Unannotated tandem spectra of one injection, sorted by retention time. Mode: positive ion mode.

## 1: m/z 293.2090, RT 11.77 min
# m/z | intensidade
91.0580 | 7
108.0951 | 7
115.9644 | 100
117.9603 | 40
119.9575 | 16
126.9673 | 7
133.9769 | 15
149.1335 | 8
150.0939 | 9
157.9879 | 7
158.9688 | 8
203.0848 | 10
211.9450 | 14
216.0146 | 7
229.9593 | 19
231.9517 | 12
249.9747 | 8
265.1217 | 8

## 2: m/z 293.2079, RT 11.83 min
# m/z | intensidade
76.9369 | 11
115.9633 | 80
117.9604 | 100
118.9682 | 10
119.9554 | 23
121.0715 | 10
123.1142 | 14
125.9624 | 15
133.9762 | 26
149.0921 | 10
158.9620 | 10
171.1249 | 9
185.9720 | 10
205.0412 | 10
211.9510 | 21
213.9459 | 18
229.9592 | 13
231.9560 | 9

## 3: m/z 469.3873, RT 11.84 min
# m/z | intensidade
111.1145 | 5
118.1065 | 6
123.1163 | 8
153.0302 | 6
158.9837 | 5
172.9838 | 5
173.0282 | 5
189.0175 | 6
191.0177 | 5
213.0145 | 6
213.0475 | 5
226.0483 | 5
232.1027 | 6
269.1084 | 6
279.0994 | 6
337.1753 | 6
430.1500 | 5
469.3883 | 100

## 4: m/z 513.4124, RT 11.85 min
# m/z | intensidade
95.0848 | 6
101.0726 | 6
117.9618 | 7
123.1141 | 6
181.0495 | 5
222.1219 | 6
233.1275 | 6
241.9812 | 6
253.1302 | 6
256.1530 | 7
256.2642 | 28
258.2762 | 6
283.2624 | 8
284.2607 | 6
327.2260 | 8
343.2226 | 19
344.2214 | 6
513.4136 | 100

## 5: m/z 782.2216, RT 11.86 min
# m/z | intensidade
117.0929 | 46
158.1126 | 31
186.1305 | 34
251.1795 | 32
273.1892 | 48
380.2469 | 35
389.2469 | 42
409.7746 | 43
438.2883 | 100
447.2843 | 42
496.8328 | 46
505.3250 | 49
525.3495 | 51
554.3699 | 36
554.8724 | 35
612.4189 | 31
640.9318 | 33
737.5063 | 37

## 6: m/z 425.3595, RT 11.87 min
# m/z | intensidade
81.9086 | 8
98.9618 | 9
137.1003 | 8
144.9867 | 9
153.0255 | 18
158.9946 | 14
160.9907 | 13
170.9964 | 9
173.0101 | 15
174.9862 | 12
185.0051 | 12
189.0060 | 10
190.9969 | 10
199.0271 | 30
214.0140 | 7
269.0748 | 8
341.1914 | 7
425.3599 | 100

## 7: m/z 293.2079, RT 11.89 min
# m/z | intensidade
75.0547 | 8
115.9635 | 89
116.9704 | 7
117.9602 | 100
118.9652 | 11
119.9585 | 12
126.9745 | 10
133.9738 | 30
135.0506 | 7
149.0997 | 7
155.1096 | 7
160.9693 | 7
203.1716 | 7
211.9477 | 16
229.9546 | 13
247.1623 | 8
252.1246 | 7
265.2572 | 7

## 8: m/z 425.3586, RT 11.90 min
# m/z | intensidade
116.9828 | 11
121.1015 | 10
130.9981 | 11
142.9995 | 13
155.0166 | 12
170.9952 | 16
173.0119 | 19
174.9884 | 28
176.9859 | 21
179.0192 | 10
183.0151 | 19
185.0109 | 18
191.0525 | 11
199.0257 | 19
213.0458 | 10
269.0991 | 11
423.2607 | 12
425.3566 | 100

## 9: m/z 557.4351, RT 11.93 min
# m/z | intensidade
90.9778 | 6
142.9330 | 6
155.1514 | 6
158.9602 | 6
211.1444 | 7
219.0563 | 11
255.0997 | 6
263.1436 | 10
288.2777 | 6
299.1857 | 6
304.1572 | 6
329.2362 | 6
355.9832 | 7
390.2426 | 9
421.1866 | 6
509.2179 | 7
555.1737 | 7
557.4354 | 100

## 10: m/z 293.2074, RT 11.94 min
# m/z | intensidade
92.0598 | 8
102.0757 | 11
110.0792 | 7
115.9638 | 100
117.9602 | 53
119.9542 | 9
126.9720 | 8
133.8265 | 8
133.9785 | 9
149.1300 | 9
179.1253 | 7
185.9653 | 6
229.9566 | 16
231.9501 | 6
236.8604 | 7
247.2462 | 7
249.9573 | 8
251.1246 | 7

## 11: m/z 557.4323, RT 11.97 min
# m/z | intensidade
161.9988 | 13
195.1228 | 12
225.0921 | 12
232.9795 | 11
233.0735 | 12
234.0821 | 13
263.0490 | 16
343.2303 | 10
353.2491 | 11
372.2335 | 11
391.0266 | 10
406.3221 | 10
425.2658 | 10
455.9367 | 12
471.3144 | 10
490.1632 | 10
555.5038 | 10
557.4349 | 100

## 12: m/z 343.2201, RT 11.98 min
# m/z | intensidade
140.0711 | 11
141.9949 | 10
158.9868 | 13
171.1124 | 13
173.1335 | 9
173.9164 | 10
176.0673 | 13
187.1017 | 10
212.0997 | 10
216.9067 | 12
231.1351 | 10
273.2362 | 12
288.1714 | 11
297.1799 | 12
341.2059 | 14
341.2513 | 16
341.2593 | 16
343.2209 | 100

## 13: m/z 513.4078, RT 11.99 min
# m/z | intensidade
155.9264 | 5
165.0744 | 6
177.0049 | 6
205.0842 | 5
228.2305 | 9
255.0474 | 5
256.2578 | 15
273.0949 | 5
279.1593 | 5
283.2614 | 16
284.2906 | 7
286.2950 | 5
311.2896 | 11
328.2314 | 6
343.2179 | 6
441.1516 | 5
511.2354 | 6
513.4058 | 100

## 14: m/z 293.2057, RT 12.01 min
# m/z | intensidade
110.0578 | 7
115.9626 | 100
116.9683 | 11
117.9586 | 62
119.9565 | 11
127.9522 | 7
133.1002 | 7
133.9768 | 13
134.0790 | 8
135.9697 | 7
165.1290 | 9
179.1032 | 7
180.9675 | 9
211.9548 | 7
229.9561 | 14
235.0960 | 7
247.1983 | 8
254.2833 | 8

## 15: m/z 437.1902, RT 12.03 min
# m/z | intensidade
107.9640 | 9
142.9967 | 10
147.0806 | 9
153.0191 | 13
156.0361 | 9
157.0099 | 11
166.0084 | 9
176.9843 | 9
185.0065 | 10
199.0207 | 12
266.0238 | 11
267.0460 | 9
303.1169 | 9
322.0898 | 9
347.2248 | 12
370.1738 | 10
395.2642 | 10
437.1885 | 100

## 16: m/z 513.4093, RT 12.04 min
# m/z | intensidade
102.0895 | 7
157.0259 | 7
173.0137 | 7
184.8929 | 8
253.0427 | 7
256.2635 | 12
257.2607 | 19
274.2303 | 7
283.2617 | 38
284.2668 | 12
315.0227 | 7
319.1463 | 7
327.2233 | 7
363.2498 | 6
400.1082 | 7
445.4386 | 8
455.1738 | 7
513.4095 | 100

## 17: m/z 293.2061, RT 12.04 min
# m/z | intensidade
93.0693 | 8
97.9547 | 10
115.9632 | 100
116.9719 | 15
117.9589 | 57
119.9536 | 14
125.9616 | 8
133.9753 | 23
137.0927 | 7
157.0757 | 7
158.9639 | 14
185.9621 | 7
211.9425 | 14
213.9420 | 13
231.8768 | 7
231.9494 | 8
236.8919 | 9
247.9686 | 7

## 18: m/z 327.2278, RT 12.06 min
# m/z | intensidade
93.0714 | 6
174.9910 | 8
194.8592 | 6
202.8692 | 6
212.8787 | 8
215.8853 | 12
217.8846 | 13
221.8687 | 10
222.8632 | 6
228.8938 | 6
230.9126 | 6
233.9002 | 12
251.9091 | 7
256.8849 | 7
261.9006 | 8
263.8932 | 7
325.2108 | 12
327.2281 | 100

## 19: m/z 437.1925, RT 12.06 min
# m/z | intensidade
78.1002 | 12
101.0699 | 11
139.9965 | 10
140.0788 | 12
151.0292 | 10
175.0014 | 12
178.9921 | 13
187.0292 | 11
199.0105 | 11
203.1965 | 12
242.2749 | 13
244.0681 | 11
293.1476 | 13
303.1198 | 12
349.2418 | 10
367.2582 | 10
375.1764 | 10
437.1896 | 100

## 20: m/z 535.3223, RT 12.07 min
# m/z | intensidade
132.0159 | 11
179.1357 | 11
216.1034 | 11
217.0366 | 11
231.0213 | 15
233.1259 | 12
255.1248 | 11
321.2454 | 12
323.1588 | 11
327.2227 | 21
328.2317 | 15
343.2130 | 12
345.1934 | 11
371.2142 | 13
408.7794 | 17
491.3758 | 11
494.3103 | 11
535.3215 | 100

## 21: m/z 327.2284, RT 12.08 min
# m/z | intensidade
47.0431 | 7
98.9808 | 8
115.9611 | 7
116.9719 | 13
182.9796 | 7
192.8701 | 11
194.8808 | 7
202.8688 | 16
215.8893 | 24
217.8813 | 12
228.9014 | 12
230.8724 | 14
233.8989 | 12
240.8772 | 11
251.9203 | 7
261.8960 | 8
325.2154 | 21
327.2295 | 100

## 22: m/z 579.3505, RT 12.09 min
# m/z | intensidade
146.9077 | 11
193.1410 | 13
221.0026 | 12
221.2716 | 13
239.1254 | 12
284.8258 | 11
301.1300 | 12
309.1457 | 11
327.0797 | 12
354.9868 | 11
357.2337 | 11
373.2220 | 11
396.0170 | 12
411.2840 | 11
415.1550 | 11
445.1006 | 12
564.8599 | 17
579.3478 | 100

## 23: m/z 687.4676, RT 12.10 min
# m/z | intensidade
203.0950 | 13
235.1796 | 13
331.2089 | 17
342.2240 | 14
351.2265 | 18
400.2649 | 13
409.2625 | 20
410.2708 | 12
438.2882 | 15
447.2820 | 18
447.3219 | 14
526.3835 | 14
563.3834 | 18
587.4364 | 13
632.3960 | 12
682.5297 | 16
685.4323 | 100
687.4652 | 85

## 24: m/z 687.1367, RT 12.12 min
# m/z | intensidade
116.0781 | 9
117.0890 | 14
157.1069 | 9
229.0420 | 10
331.2105 | 11
373.2307 | 9
380.2404 | 13
389.2491 | 11
409.2670 | 9
447.2911 | 12
467.3047 | 11
496.3220 | 10
553.3560 | 9
554.3648 | 16
622.4006 | 10
679.4628 | 17
685.4373 | 64
687.1339 | 100

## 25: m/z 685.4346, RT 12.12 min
# m/z | intensidade
164.0103 | 30
244.1721 | 24
313.1976 | 33
322.1886 | 30
373.2280 | 37
380.2490 | 78
390.2602 | 34
409.7614 | 27
438.2862 | 31
447.2874 | 31
467.3119 | 36
496.3230 | 36
505.3334 | 30
519.3675 | 25
563.3689 | 25
680.4656 | 30
683.3871 | 28
685.4373 | 100

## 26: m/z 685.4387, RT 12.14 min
# m/z | intensidade
176.1352 | 16
299.1191 | 17
351.2335 | 16
359.0302 | 16
371.2399 | 17
408.2725 | 21
409.2663 | 30
409.7655 | 17
438.7952 | 17
447.3000 | 17
496.3287 | 29
525.3536 | 17
554.3669 | 20
563.3766 | 18
621.4225 | 31
633.4749 | 17
679.4606 | 39
685.4362 | 100

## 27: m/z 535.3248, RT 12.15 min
# m/z | intensidade
135.1160 | 10
151.1136 | 11
199.0655 | 11
203.0055 | 10
208.0867 | 14
235.0804 | 12
250.9342 | 10
315.1952 | 10
327.2290 | 10
351.0375 | 11
363.7840 | 12
394.1860 | 11
402.1624 | 10
441.3870 | 11
490.0853 | 10
533.3425 | 10
533.3900 | 14
535.3274 | 100

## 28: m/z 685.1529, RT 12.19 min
# m/z | intensidade
99.0804 | 52
175.1276 | 46
351.2244 | 38
371.2390 | 33
389.2549 | 40
409.2652 | 98
409.7716 | 44
438.2833 | 100
467.8134 | 40
496.3263 | 52
497.3269 | 33
505.3341 | 58
525.3535 | 39
563.3856 | 34
621.4237 | 35
622.4177 | 36
679.4664 | 65
683.3772 | 38

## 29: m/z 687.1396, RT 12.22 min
# m/z | intensidade
186.1261 | 6
351.7278 | 7
389.2519 | 8
409.2726 | 16
438.2856 | 9
439.2901 | 8
447.2978 | 18
467.3122 | 6
496.3351 | 20
505.3346 | 9
525.3475 | 10
563.3848 | 6
583.3911 | 6
583.8840 | 7
621.4268 | 12
622.4454 | 7
685.4368 | 34
687.1401 | 100

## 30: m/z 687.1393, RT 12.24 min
# m/z | intensidade
342.2292 | 6
380.2435 | 7
390.3174 | 6
409.2704 | 10
438.2849 | 7
447.2948 | 10
467.3158 | 7
496.3360 | 6
505.3370 | 7
506.3367 | 7
525.3595 | 7
525.8563 | 8
554.3796 | 6
563.3771 | 7
621.4231 | 9
622.4329 | 7
685.4330 | 22
687.1415 | 100

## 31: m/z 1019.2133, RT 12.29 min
# m/z | intensidade
99.0748 | 13
99.0884 | 21
157.1024 | 15
157.1227 | 14
159.1374 | 17
177.1215 | 14
389.2509 | 14
462.9268 | 14
505.3492 | 15
680.4765 | 13
687.4816 | 14
737.4980 | 14
792.4415 | 15
795.5445 | 15
796.5363 | 16
911.6304 | 14
1017.6955 | 18
1019.2209 | 100

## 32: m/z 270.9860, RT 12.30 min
# m/z | intensidade
115.9648 | 100
116.8854 | 14
116.9735 | 32
117.9598 | 63
119.9550 | 18
119.9787 | 18
126.9771 | 15
128.9747 | 16
133.9725 | 39
140.1487 | 19
157.9810 | 14
158.9945 | 15
171.1178 | 13
186.2245 | 37
188.0931 | 15
197.0994 | 16
230.2543 | 15
254.2554 | 16

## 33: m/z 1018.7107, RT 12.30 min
# m/z | intensidade
175.1384 | 14
176.1388 | 17
186.1211 | 15
380.2783 | 13
387.2328 | 13
445.2745 | 23
505.3452 | 20
563.3852 | 14
621.4227 | 13
679.4549 | 16
738.5081 | 19
795.5361 | 20
796.8177 | 13
797.5361 | 14
853.5934 | 16
919.3867 | 15
971.7035 | 13
1018.7141 | 100

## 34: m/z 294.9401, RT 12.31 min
# m/z | intensidade
115.9649 | 100
116.9732 | 7
117.9613 | 63
118.9712 | 13
119.9564 | 36
126.9778 | 10
131.0462 | 6
133.9764 | 8
135.0795 | 7
135.9683 | 7
137.9687 | 7
210.1542 | 7
211.9489 | 12
213.9429 | 6
229.9587 | 12
253.9794 | 7
263.1110 | 6
293.2293 | 13

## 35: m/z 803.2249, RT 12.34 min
# m/z | intensidade
108.0893 | 16
157.1005 | 16
189.0184 | 15
228.8117 | 18
343.2244 | 15
351.2361 | 17
352.2651 | 16
373.2446 | 14
467.3147 | 19
475.1960 | 18
496.3307 | 17
496.8296 | 27
497.3703 | 16
503.8146 | 15
553.8596 | 17
583.3959 | 19
667.4169 | 15
803.2229 | 100

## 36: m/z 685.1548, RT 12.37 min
# m/z | intensidade
117.0928 | 39
313.1993 | 100
351.2249 | 47
389.2493 | 70
409.2717 | 79
438.2913 | 49
438.7908 | 43
447.3038 | 49
467.3102 | 63
467.8083 | 46
496.3359 | 82
496.8321 | 49
525.3690 | 42
554.3673 | 44
564.3737 | 41
621.4299 | 57
641.9495 | 44
679.4565 | 96

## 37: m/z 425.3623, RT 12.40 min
# m/z | intensidade
100.9672 | 7
139.0097 | 8
145.9661 | 7
153.0013 | 7
158.9955 | 9
160.0137 | 7
167.0345 | 8
173.0116 | 13
177.0085 | 8
185.0118 | 9
185.0603 | 9
187.0296 | 9
189.0057 | 9
197.0642 | 7
263.1400 | 7
331.2698 | 7
423.1933 | 12
425.3622 | 100

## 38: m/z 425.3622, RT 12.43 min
# m/z | intensidade
90.9844 | 8
110.9789 | 8
141.0231 | 8
143.0024 | 7
158.9935 | 14
167.0425 | 10
169.0502 | 7
169.0904 | 7
174.9918 | 12
181.0562 | 15
185.0131 | 8
186.0197 | 9
189.0076 | 10
199.0353 | 8
217.0441 | 7
289.1285 | 7
339.1781 | 7
425.3611 | 100

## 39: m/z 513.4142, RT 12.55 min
# m/z | intensidade
101.0731 | 5
119.9722 | 5
155.0416 | 4
162.9057 | 4
187.0096 | 4
194.0776 | 4
241.1945 | 4
256.2657 | 25
274.2766 | 7
283.2641 | 13
283.3140 | 5
284.2849 | 5
285.2747 | 5
343.2177 | 7
345.2380 | 5
377.2761 | 4
484.3381 | 5
513.4154 | 100

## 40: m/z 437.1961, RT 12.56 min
# m/z | intensidade
130.1263 | 8
130.9780 | 8
149.0272 | 10
157.0105 | 12
173.0134 | 13
189.0020 | 13
191.0038 | 9
215.0348 | 7
216.0621 | 7
231.0430 | 7
253.0745 | 8
267.1188 | 16
301.1419 | 7
303.1180 | 13
304.1430 | 10
325.2195 | 10
435.3262 | 9
437.1940 | 100

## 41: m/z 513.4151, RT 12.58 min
# m/z | intensidade
89.0626 | 7
90.9768 | 6
169.0310 | 8
209.1123 | 6
256.2645 | 14
257.2703 | 9
283.2648 | 25
284.2615 | 10
286.9525 | 6
288.1525 | 6
331.1612 | 7
337.2297 | 7
341.1358 | 7
343.2250 | 18
347.3353 | 7
444.3291 | 9
511.4429 | 11
513.4137 | 100

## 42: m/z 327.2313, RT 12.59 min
# m/z | intensidade
116.9735 | 10
117.9588 | 8
126.9698 | 6
157.0678 | 7
192.8731 | 8
194.8724 | 9
210.8880 | 9
215.8882 | 16
217.8897 | 9
220.8680 | 9
228.8974 | 9
230.8626 | 6
233.8997 | 11
238.8816 | 9
243.8842 | 11
245.8851 | 6
325.2144 | 16
327.2318 | 100

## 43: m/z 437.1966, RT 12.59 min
# m/z | intensidade
131.1691 | 8
132.0996 | 6
140.0659 | 7
161.0009 | 8
177.0094 | 7
187.0341 | 7
200.0095 | 8
209.0864 | 10
263.1045 | 7
269.0477 | 7
290.0959 | 7
292.1241 | 7
299.1338 | 7
301.1829 | 7
303.1143 | 12
349.1887 | 8
373.1946 | 9
437.1956 | 100

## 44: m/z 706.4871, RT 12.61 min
# m/z | intensidade
113.1336 | 7
215.1520 | 8
351.2323 | 8
373.2522 | 8
438.2854 | 8
447.2952 | 10
467.3178 | 12
467.8120 | 8
505.3316 | 10
525.3627 | 8
554.8751 | 10
563.5093 | 9
564.5107 | 14
608.3801 | 9
621.4124 | 8
704.4665 | 11
704.5740 | 8
706.4872 | 100

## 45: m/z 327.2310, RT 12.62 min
# m/z | intensidade
115.9627 | 15
116.9710 | 9
203.8711 | 6
210.8881 | 7
215.8910 | 12
220.8722 | 11
222.8626 | 10
228.8966 | 7
233.9000 | 13
235.8970 | 7
238.8752 | 8
240.8820 | 9
243.8829 | 17
245.8792 | 8
251.9157 | 7
263.8885 | 7
325.2152 | 17
327.2299 | 100

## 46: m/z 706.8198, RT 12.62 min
# m/z | intensidade
87.0444 | 13
247.8368 | 14
342.7200 | 19
357.1993 | 12
371.2541 | 20
409.7751 | 19
438.2970 | 21
438.7946 | 12
467.3067 | 19
495.2708 | 15
497.3347 | 13
505.3639 | 16
525.3458 | 12
554.8815 | 14
563.3730 | 12
563.5054 | 23
669.9644 | 14
706.8207 | 100

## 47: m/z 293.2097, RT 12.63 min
# m/z | intensidade
102.1290 | 9
115.9649 | 100
116.9720 | 10
117.9615 | 68
119.9578 | 23
121.0646 | 9
133.9745 | 23
135.9756 | 9
154.9772 | 9
158.9658 | 14
158.9891 | 10
211.9457 | 17
212.1269 | 9
213.0428 | 9
229.9568 | 12
231.9555 | 12
245.0377 | 9
291.2742 | 22

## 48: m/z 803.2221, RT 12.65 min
# m/z | intensidade
117.0928 | 14
157.1237 | 11
247.8336 | 11
351.2339 | 12
352.2240 | 12
380.2645 | 12
389.2749 | 24
467.3073 | 20
496.3323 | 19
525.8646 | 14
526.3528 | 13
621.4314 | 23
641.4330 | 15
679.4648 | 15
737.5018 | 19
799.4758 | 12
799.5331 | 14
803.2213 | 100

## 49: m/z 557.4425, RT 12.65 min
# m/z | intensidade
158.9719 | 13
193.1206 | 8
218.0741 | 8
219.1056 | 10
233.0818 | 10
287.1545 | 8
287.2017 | 8
304.1673 | 11
343.2169 | 11
351.2472 | 10
360.1998 | 13
372.2160 | 9
378.1608 | 11
417.7589 | 13
423.2781 | 9
486.2176 | 9
555.2774 | 9
557.4417 | 100

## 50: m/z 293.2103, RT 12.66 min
# m/z | intensidade
115.9652 | 100
117.9601 | 75
119.9570 | 19
133.9756 | 17
135.9750 | 8
136.0909 | 10
147.9638 | 7
150.0311 | 6
167.9550 | 7
211.9482 | 21
213.9442 | 11
229.9584 | 18
237.1306 | 6
247.9701 | 10
248.9865 | 7
262.8820 | 7
291.2346 | 7
291.2683 | 18

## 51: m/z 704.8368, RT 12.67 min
# m/z | intensidade
255.0769 | 39
327.2269 | 59
331.2058 | 59
373.2352 | 65
380.2525 | 57
409.2691 | 57
437.2872 | 71
447.2921 | 53
467.3125 | 56
496.3258 | 53
496.8431 | 77
505.3429 | 47
525.3522 | 56
545.3734 | 38
551.3315 | 45
554.3812 | 46
563.5049 | 100
583.3878 | 41

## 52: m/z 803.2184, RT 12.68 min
# m/z | intensidade
186.1186 | 34
313.2002 | 25
342.2160 | 37
342.7126 | 21
380.2006 | 24
380.2394 | 20
409.7733 | 20
429.2741 | 20
467.3132 | 33
468.3226 | 21
487.3272 | 26
496.3397 | 23
553.3683 | 34
583.3824 | 29
612.9158 | 32
679.4775 | 21
799.4818 | 22
803.2268 | 100

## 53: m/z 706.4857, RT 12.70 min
# m/z | intensidade
117.0905 | 10
175.1326 | 8
371.2502 | 10
380.2489 | 7
409.7652 | 9
437.1974 | 8
447.2962 | 7
448.3158 | 7
505.3313 | 8
524.3542 | 7
525.3463 | 9
551.3278 | 12
554.3613 | 7
563.5051 | 15
584.8140 | 7
679.4616 | 8
704.8020 | 7
706.4861 | 100

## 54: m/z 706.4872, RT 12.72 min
# m/z | intensidade
117.0912 | 6
157.1034 | 8
186.1272 | 9
273.1911 | 8
327.2300 | 7
331.2032 | 6
380.7487 | 12
389.2505 | 12
409.7723 | 7
447.2993 | 11
467.3171 | 6
505.3410 | 9
554.3751 | 6
563.3782 | 6
563.5029 | 15
621.4353 | 9
679.4557 | 8
706.4883 | 100

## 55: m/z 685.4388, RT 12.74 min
# m/z | intensidade
174.9352 | 12
177.1188 | 12
231.1086 | 14
255.0622 | 12
285.0128 | 12
312.1615 | 11
324.1485 | 14
332.9977 | 11
371.2195 | 16
373.2355 | 19
373.2713 | 12
379.3019 | 12
386.9785 | 13
438.2992 | 16
531.4489 | 12
646.4554 | 11
683.3682 | 12
685.4344 | 100

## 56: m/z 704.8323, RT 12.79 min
# m/z | intensidade
175.1360 | 54
186.1207 | 82
313.2092 | 64
331.2101 | 70
351.2240 | 91
380.2465 | 94
389.2580 | 92
409.2657 | 56
438.2917 | 100
447.2978 | 69
467.8120 | 61
496.3323 | 68
497.3413 | 80
525.3582 | 58
554.3773 | 54
563.5015 | 87
621.4153 | 76
679.4605 | 71

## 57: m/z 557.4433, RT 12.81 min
# m/z | intensidade
133.0930 | 8
176.0701 | 8
217.0185 | 12
218.1004 | 9
223.1046 | 9
237.1091 | 8
251.1366 | 8
255.0578 | 10
258.1114 | 8
277.1845 | 8
289.0473 | 8
307.1943 | 10
327.0970 | 8
327.2319 | 12
343.2227 | 11
361.1927 | 8
519.3883 | 9
557.4423 | 100

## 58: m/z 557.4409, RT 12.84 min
# m/z | intensidade
162.9970 | 9
164.0290 | 8
165.1613 | 8
171.1515 | 8
171.9691 | 8
177.1691 | 8
179.9661 | 9
223.0690 | 8
231.1146 | 9
232.0917 | 13
264.0015 | 8
343.2169 | 8
351.2511 | 13
371.2655 | 9
373.2287 | 11
419.1358 | 9
555.3152 | 8
557.4404 | 100

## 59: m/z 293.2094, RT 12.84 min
# m/z | intensidade
115.9647 | 100
117.1541 | 8
117.9608 | 65
118.9684 | 9
132.9640 | 8
133.9745 | 13
136.0746 | 7
149.0296 | 9
161.1320 | 8
178.1255 | 13
211.9461 | 7
222.1904 | 7
226.8661 | 7
229.9542 | 10
233.1832 | 7
247.9650 | 7
252.1519 | 8
291.2661 | 12

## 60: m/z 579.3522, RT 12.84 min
# m/z | intensidade
118.9565 | 10
177.0712 | 16
197.9626 | 10
214.1147 | 10
250.2647 | 11
255.0593 | 9
258.2742 | 10
283.2571 | 9
285.1806 | 10
305.1144 | 12
319.0190 | 14
327.1832 | 10
328.2315 | 18
329.2448 | 16
345.1641 | 10
373.2331 | 10
390.1170 | 9
579.3545 | 100

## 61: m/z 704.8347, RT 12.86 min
# m/z | intensidade
99.0814 | 47
117.0934 | 49
186.1217 | 40
215.1718 | 42
373.2348 | 42
389.2548 | 42
390.2544 | 41
409.2740 | 100
447.2935 | 77
467.3071 | 68
467.8086 | 44
496.3291 | 65
505.3405 | 47
525.3481 | 53
563.3792 | 86
563.5070 | 54
564.5054 | 46
679.4552 | 50

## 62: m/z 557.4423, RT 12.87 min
# m/z | intensidade
101.0722 | 13
140.0693 | 10
169.1989 | 10
173.0813 | 10
178.1202 | 11
211.0888 | 13
217.1064 | 10
236.0513 | 10
283.2671 | 10
301.1897 | 11
329.2672 | 11
341.2018 | 11
344.2267 | 10
377.1718 | 11
423.8630 | 17
484.2690 | 11
518.3333 | 11
557.4417 | 100

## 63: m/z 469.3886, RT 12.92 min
# m/z | intensidade
155.0316 | 4
159.0069 | 4
172.9924 | 5
173.0107 | 5
184.8899 | 4
185.0197 | 5
189.9980 | 4
207.0363 | 4
213.0311 | 4
225.0298 | 5
241.0339 | 4
302.2151 | 4
304.2158 | 4
339.1818 | 8
343.2114 | 5
369.2765 | 4
466.5357 | 12
469.3891 | 100

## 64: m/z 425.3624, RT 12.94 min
# m/z | intensidade
115.9673 | 8
116.9749 | 12
138.9862 | 8
143.0040 | 8
144.9903 | 7
167.0376 | 21
170.9959 | 11
172.9910 | 7
173.0096 | 10
181.0496 | 9
184.9844 | 13
187.0232 | 9
189.0094 | 12
198.9707 | 7
199.0012 | 9
377.2629 | 11
386.1655 | 9
425.3625 | 100

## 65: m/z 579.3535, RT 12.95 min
# m/z | intensidade
153.0038 | 10
183.9343 | 16
207.0306 | 10
243.1711 | 11
249.0649 | 11
258.1401 | 10
262.1283 | 12
289.1859 | 11
301.1586 | 14
303.1004 | 14
319.2356 | 12
327.2249 | 11
336.2228 | 10
343.2221 | 16
373.2397 | 30
377.6815 | 10
577.2578 | 11
579.3505 | 100

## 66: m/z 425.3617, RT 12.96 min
# m/z | intensidade
98.9559 | 6
114.9869 | 6
115.9673 | 8
116.9713 | 7
118.9712 | 8
145.0190 | 7
155.0153 | 9
158.9938 | 8
174.9902 | 10
181.0530 | 12
187.0003 | 8
189.0063 | 10
225.0446 | 8
355.1734 | 7
359.2149 | 6
367.1671 | 7
383.1247 | 6
425.3620 | 100

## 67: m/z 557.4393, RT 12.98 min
# m/z | intensidade
109.1064 | 10
158.9668 | 7
180.1741 | 7
205.1301 | 8
255.0546 | 8
259.1266 | 7
260.1079 | 9
303.1350 | 8
357.2030 | 7
360.2001 | 8
383.2648 | 7
389.1967 | 7
403.2406 | 8
460.2062 | 7
469.3080 | 7
543.4948 | 10
554.2617 | 11
557.4401 | 100

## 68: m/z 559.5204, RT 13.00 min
# m/z | intensidade
104.9973 | 11
133.0838 | 10
139.1245 | 7
214.1001 | 8
219.1349 | 8
233.0731 | 11
252.1013 | 7
291.1260 | 8
327.2292 | 8
329.1673 | 8
338.9657 | 8
365.8086 | 8
371.2195 | 7
373.2303 | 12
443.1523 | 7
501.3366 | 7
557.4395 | 97
559.5184 | 100

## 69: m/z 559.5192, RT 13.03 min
# m/z | intensidade
204.0639 | 7
215.1310 | 7
223.1402 | 7
227.0650 | 8
231.0602 | 7
255.0641 | 6
281.8871 | 7
304.2296 | 6
326.2993 | 7
327.2248 | 11
373.2327 | 8
380.1191 | 6
403.0969 | 6
421.2560 | 6
513.2998 | 6
557.4423 | 59
557.5140 | 6
559.5186 | 100

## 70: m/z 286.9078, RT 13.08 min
# m/z | intensidade
115.9667 | 65
192.8739 | 54
194.8692 | 49
202.8696 | 41
204.8638 | 33
210.8835 | 100
211.8837 | 40
212.8831 | 37
215.8909 | 36
217.8859 | 41
220.8759 | 28
222.8654 | 27
228.9005 | 33
230.8743 | 84
233.9035 | 44
234.9032 | 27
235.8981 | 34
285.2218 | 37

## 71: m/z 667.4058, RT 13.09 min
# m/z | intensidade
132.9921 | 14
190.9032 | 10
193.1620 | 11
215.0726 | 13
255.0514 | 11
276.1529 | 13
306.0526 | 11
317.2144 | 14
327.2273 | 16
343.2303 | 13
359.0650 | 13
369.3604 | 11
373.2369 | 21
375.3094 | 11
431.1911 | 14
437.2078 | 12
665.6031 | 12
667.4067 | 100

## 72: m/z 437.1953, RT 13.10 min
# m/z | intensidade
100.1161 | 9
116.9713 | 8
132.9875 | 9
169.0205 | 7
174.9851 | 10
175.0718 | 9
189.0093 | 9
201.0284 | 8
210.0417 | 7
243.2920 | 10
255.2261 | 7
259.1022 | 8
266.1828 | 8
295.1692 | 8
299.2058 | 7
303.1320 | 11
313.1807 | 8
437.1938 | 100

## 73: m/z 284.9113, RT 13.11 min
# m/z | intensidade
115.9646 | 79
116.9724 | 38
117.9618 | 35
192.8767 | 100
194.8702 | 50
202.8684 | 72
210.8841 | 100
212.8812 | 36
215.8905 | 69
217.8869 | 28
220.8700 | 82
228.8940 | 65
230.8775 | 54
233.9029 | 70
235.8992 | 35
238.8805 | 28
245.8793 | 28
283.2083 | 49

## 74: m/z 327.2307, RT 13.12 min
# m/z | intensidade
116.9704 | 9
126.9702 | 13
192.8782 | 7
202.8672 | 7
210.8851 | 8
215.8937 | 11
220.8699 | 11
228.8988 | 8
233.9016 | 16
237.8994 | 8
238.8840 | 13
240.8769 | 7
243.8815 | 9
245.8922 | 11
251.9139 | 7
263.8888 | 10
325.2151 | 22
327.2314 | 100

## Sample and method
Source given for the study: environmental samples
Acquired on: maXis
Preparation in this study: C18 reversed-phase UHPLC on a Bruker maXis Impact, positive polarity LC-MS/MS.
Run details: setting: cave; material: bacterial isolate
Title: Cave Bacteria Metabolic Profiling
MassIVE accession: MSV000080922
